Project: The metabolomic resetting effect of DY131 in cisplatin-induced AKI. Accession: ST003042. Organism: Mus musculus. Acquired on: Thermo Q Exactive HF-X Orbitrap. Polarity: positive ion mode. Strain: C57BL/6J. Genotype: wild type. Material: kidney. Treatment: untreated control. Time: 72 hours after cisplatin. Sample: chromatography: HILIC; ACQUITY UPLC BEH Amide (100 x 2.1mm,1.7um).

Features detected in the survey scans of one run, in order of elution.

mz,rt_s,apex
162.1,205,2.8e5
807.6,205,2.0e5
464.4,205,1.6e5
707.6,205,1.5e5
108.1,205,1.3e5
186.0,205,1.2e5
328.2,205,9.1e4
450.8,205,7.3e4
180.1,205,6.2e4
462.4,206,9.3e4
244.2,207,2.1e5
156.1,207,1.5e5
228.2,207,6.4e4
436.4,208,3.4e5
717.6,208,2.8e5
245.1,208,8.4e4
140.0,209,3.6e5
741.5,209,3.5e5
392.3,209,2.9e5
722.5,209,2.7e5
721.5,209,2.5e5
723.0,209,2.5e5
715.6,209,2.1e5
310.2,209,6.8e4
271.1,209,5.7e4
125.0,209,3.5e5
86.1,209,3.4e5
390.8,209,2.6e5
722.0,209,2.2e5
739.5,209,1.9e5
412.3,209,1.6e5
383.8,209,1.5e5
265.1,209,4.5e4
508.4,210,2.3e5
183.0,211,3.5e5
860.6,211,3.0e5
144.0,211,2.7e5
842.6,211,7.9e4
138.0,212,2.0e5
126.1,212,1.2e5
